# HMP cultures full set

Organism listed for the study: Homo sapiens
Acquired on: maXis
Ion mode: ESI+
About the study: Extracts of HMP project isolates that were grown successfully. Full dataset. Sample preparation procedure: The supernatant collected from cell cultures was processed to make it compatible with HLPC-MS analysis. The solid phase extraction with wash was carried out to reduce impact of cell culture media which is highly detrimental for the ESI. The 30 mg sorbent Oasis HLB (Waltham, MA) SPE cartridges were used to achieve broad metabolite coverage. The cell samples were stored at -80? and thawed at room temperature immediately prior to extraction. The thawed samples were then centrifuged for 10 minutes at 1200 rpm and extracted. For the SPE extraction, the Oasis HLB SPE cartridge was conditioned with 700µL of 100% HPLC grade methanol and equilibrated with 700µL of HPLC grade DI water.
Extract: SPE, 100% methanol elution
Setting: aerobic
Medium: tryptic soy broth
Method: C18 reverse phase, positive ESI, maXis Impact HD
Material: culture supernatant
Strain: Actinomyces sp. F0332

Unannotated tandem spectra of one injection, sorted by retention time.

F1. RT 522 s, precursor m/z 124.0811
strong (>30%): 124.081
medium (5-30%): 81.049
weak (<5%): 82.015 97.020 101.943 105.067

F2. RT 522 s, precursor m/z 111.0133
strong (>30%): 87.997 97.001 106.009
medium (5-30%): 78.989 79.987 89.088 92.996 97.996 100.007 109.013

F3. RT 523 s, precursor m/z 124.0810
strong (>30%): 124.080
medium (5-30%): 84.075 105.064 106.066
weak (<5%): 83.049

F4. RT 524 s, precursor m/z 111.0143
strong (>30%): 87.995 88.995 97.002 106.008
medium (5-30%): 96.009 98.003 98.998 100.002 103.944

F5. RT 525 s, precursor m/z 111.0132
strong (>30%): 87.997 97.003
medium (5-30%): 83.990 97.997 106.007 107.003 109.015
weak (<5%): 104.859

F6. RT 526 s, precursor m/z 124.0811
strong (>30%): 124.081
medium (5-30%): 106.067
weak (<5%): 105.064

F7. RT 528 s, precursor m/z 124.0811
strong (>30%): 124.081
weak (<5%): 106.069

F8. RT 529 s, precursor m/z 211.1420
strong (>30%): 211.141
medium (5-30%): 86.088 98.053 106.055 123.073 129.037 138.122 194.116

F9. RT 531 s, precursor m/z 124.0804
strong (>30%): 124.081
medium (5-30%): 106.071
weak (<5%): 80.043

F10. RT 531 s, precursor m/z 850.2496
strong (>30%): 225.040 281.055 285.007 299.063 355.069 359.025 371.101 372.107 429.086 445.122 446.119
medium (5-30%): 297.079 447.119 503.113

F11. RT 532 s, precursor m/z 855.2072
strong (>30%): 855.208
medium (5-30%): 190.899 225.042 285.012 297.078 299.061 301.056 355.072 356.069 371.100 373.093 374.086 445.115 446.108

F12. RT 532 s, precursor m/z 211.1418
strong (>30%): 211.142
medium (5-30%): 86.089 125.066 152.075 154.080
weak (<5%): 150.062

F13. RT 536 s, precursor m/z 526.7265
strong (>30%): 190.897
medium (5-30%): 82.938 184.884 188.022 192.897 206.912 208.904 209.915 219.097 355.935 358.814 443.130 469.449 524.612

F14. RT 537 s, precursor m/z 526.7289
strong (>30%): 190.899
medium (5-30%): 80.941 107.963 115.024 117.085 143.008 191.895 201.019 219.105 267.102 298.336 327.203 355.967 524.652

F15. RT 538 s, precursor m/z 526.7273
strong (>30%): 190.898
medium (5-30%): 133.078 188.907 191.900 192.893 208.892 231.155 329.058 351.250 357.035 385.133 406.176 501.202 523.596

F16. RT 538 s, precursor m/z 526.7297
strong (>30%): 190.901
medium (5-30%): 101.062 133.077 149.134 188.904 191.896 208.912 210.914 262.834 268.266 386.749 402.875 411.212 511.065

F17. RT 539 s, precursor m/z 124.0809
strong (>30%): 124.081
medium (5-30%): 106.068
weak (<5%): 122.079

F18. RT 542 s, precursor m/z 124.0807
strong (>30%): 124.081
medium (5-30%): 106.066
weak (<5%): 83.052

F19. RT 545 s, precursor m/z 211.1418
strong (>30%): 211.143
medium (5-30%): 86.088 114.086 137.124 138.125 155.075 155.148 168.854 169.076 182.203 183.138 196.971

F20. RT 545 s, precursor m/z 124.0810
strong (>30%): 124.081
medium (5-30%): 84.054 106.067
weak (<5%): 122.089

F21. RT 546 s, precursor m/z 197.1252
strong (>30%): 197.126
medium (5-30%): 107.080 124.104 126.084 154.067 169.126
weak (<5%): 179.106

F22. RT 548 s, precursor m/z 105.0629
strong (>30%): 105.063
medium (5-30%): 79.250 103.046

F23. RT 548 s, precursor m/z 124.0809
strong (>30%): 124.081
medium (5-30%): 106.065
weak (<5%): 105.062 107.069

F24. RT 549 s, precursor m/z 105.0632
strong (>30%): 105.062
medium (5-30%): 79.046

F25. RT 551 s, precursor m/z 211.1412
strong (>30%): 211.141
medium (5-30%): 81.061 86.084 98.046 114.083 120.089 123.074 128.076 135.113 153.154 164.053 168.047 183.146 184.133

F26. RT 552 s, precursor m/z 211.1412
strong (>30%): 86.088 211.141
medium (5-30%): 97.058 97.996 98.054 123.074 135.108 138.121 141.124 153.060 164.054 165.137 175.147 194.108

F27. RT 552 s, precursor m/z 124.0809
strong (>30%): 124.081
weak (<5%): 96.038 101.939 106.067 107.059 116.962

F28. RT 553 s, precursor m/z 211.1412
strong (>30%): 211.142
medium (5-30%): 83.072 86.070 109.097 123.120 154.069 171.113 183.144
weak (<5%): 114.084 119.044 166.108 170.187 194.116

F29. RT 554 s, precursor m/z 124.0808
strong (>30%): 124.081
medium (5-30%): 106.065
weak (<5%): 79.044 83.052 107.071 112.027

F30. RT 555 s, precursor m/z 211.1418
strong (>30%): 211.139
medium (5-30%): 86.085 98.057 109.095 125.071 136.111 138.059 165.169 170.189
